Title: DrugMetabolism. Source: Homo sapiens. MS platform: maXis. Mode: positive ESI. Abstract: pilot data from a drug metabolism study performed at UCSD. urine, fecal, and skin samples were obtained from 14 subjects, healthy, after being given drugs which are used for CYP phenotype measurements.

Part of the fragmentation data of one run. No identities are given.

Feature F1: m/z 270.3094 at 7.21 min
{"x": [82.935, 186.219, 230.136],
 "abundance": [5589, 7938, 10000]}

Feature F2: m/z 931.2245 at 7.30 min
{"x": [176.953, 209.082, 218.912, 235.911, 241.091, 286.981, 301.059, 311.052, 357.071, 359.061, 372.100, 373.097, 389.834, 393.837, 403.202, 437.863, 461.909, 492.069, 539.087, 545.791, 559.522, 621.794, 648.972, 681.770, 691.687, 738.409, 750.880, 761.734, 832.622, 841.784, 867.819, 869.031, 915.853, 918.304, 929.224, 931.221],
 "abundance": [497, 586, 657, 640, 515, 604, 497, 604, 728, 586, 551, 533, 551, 800, 640, 728, 515, 479, 710, 640, 604, 586, 604, 622, 462, 479, 462, 497, 497, 622, 657, 533, 604, 568, 10000, 5649]}

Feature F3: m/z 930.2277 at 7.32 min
{"x": [138.903, 162.007, 179.026, 190.921, 209.027, 282.026, 301.061, 306.978, 340.808, 343.997, 355.056, 360.034, 373.109, 390.955, 400.742, 400.863, 422.923, 448.130, 475.210, 478.152, 500.954, 501.579, 504.052, 540.094, 556.676, 584.734, 595.494, 608.796, 618.378, 645.454, 749.512, 803.687, 912.186, 915.477, 928.202, 930.241],
 "abundance": [1542, 1145, 1742, 1145, 1244, 1941, 2339, 1443, 1742, 2090, 2389, 1194, 1344, 1294, 1294, 1542, 1244, 1344, 1145, 1244, 1095, 1244, 1294, 1592, 1991, 1095, 1592, 1393, 1244, 1692, 1194, 1294, 1493, 1393, 2887, 10000]}

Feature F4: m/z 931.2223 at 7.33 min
{"x": [136.100, 156.990, 163.077, 173.015, 273.977, 342.875, 361.020, 362.097, 384.864, 385.177, 400.775, 425.868, 446.118, 451.959, 455.188, 457.883, 464.844, 474.949, 480.987, 532.766, 547.819, 626.506, 631.609, 635.001, 653.234, 696.719, 735.730, 755.716, 809.659, 828.556, 838.534, 861.671, 884.738, 891.737, 929.226, 931.222],
 "abundance": [1111, 865, 1013, 938, 667, 593, 691, 593, 865, 938, 716, 691, 815, 593, 642, 815, 741, 1383, 839, 839, 617, 691, 691, 815, 642, 790, 691, 741, 716, 963, 716, 667, 988, 691, 10000, 9110]}

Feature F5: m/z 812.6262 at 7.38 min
{"x": [80.950, 86.097, 168.959, 175.150, 184.074, 185.070, 206.890, 243.951, 284.105, 330.247, 347.818, 402.816, 412.023, 420.873, 425.176, 458.793, 480.760, 507.405, 512.827, 540.802, 546.530, 581.778, 619.984, 621.090, 621.625, 657.718, 680.881, 701.346, 725.046, 741.640, 757.528, 773.938, 808.578, 809.623, 810.539, 812.615],
 "abundance": [836, 807, 1095, 1124, 10000, 1902, 951, 1355, 894, 1038, 980, 980, 922, 894, 980, 922, 1210, 1066, 922, 951, 951, 836, 1066, 951, 980, 951, 951, 836, 864, 864, 864, 1009, 2478, 1095, 1095, 6025]}

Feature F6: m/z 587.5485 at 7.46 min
{"x": [107.964, 158.960, 186.959, 204.907, 205.139, 213.014, 216.922, 218.927, 219.922, 226.961, 248.888, 249.928, 251.998, 263.902, 277.969, 294.931, 318.904, 336.931, 352.891, 354.891, 365.128, 382.824, 383.879, 391.914, 408.940, 454.850, 462.875, 516.174, 529.384, 538.800, 585.451, 586.040, 587.554],
 "abundance": [780, 616, 472, 472, 595, 349, 801, 555, 513, 1088, 555, 780, 616, 370, 780, 513, 534, 698, 534, 657, 370, 637, 575, 575, 431, 1068, 493, 329, 555, 513, 1581, 760, 10000]}

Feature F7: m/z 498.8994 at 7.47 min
{"x": [90.977, 117.013, 129.048, 158.953, 166.089, 170.006, 175.946, 185.884, 223.915, 226.952, 227.956, 228.960, 286.818, 294.936, 296.857, 311.081, 338.818, 362.921, 443.254, 495.830],
 "abundance": [3635, 598, 694, 1627, 1268, 407, 789, 742, 814, 10000, 742, 718, 622, 1028, 407, 622, 885, 574, 502, 550]}

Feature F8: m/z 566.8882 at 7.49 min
{"x": [90.977, 158.963, 160.147, 163.025, 174.953, 189.118, 216.915, 223.914, 224.888, 225.043, 226.952, 227.957, 266.059, 268.065, 281.922, 282.280, 283.277, 291.901, 294.938, 299.088, 310.287, 310.314, 359.899, 362.924, 363.925, 364.928, 365.219, 369.961, 428.831, 430.841, 430.904, 545.002, 563.518, 563.640, 564.618, 566.889],
 "abundance": [1938, 10000, 471, 914, 997, 554, 776, 997, 609, 637, 7949, 942, 637, 831, 831, 1495, 803, 1967, 4128, 997, 1136, 969, 1855, 4902, 693, 1163, 471, 914, 803, 748, 2272, 1329, 776, 637, 499, 609]}
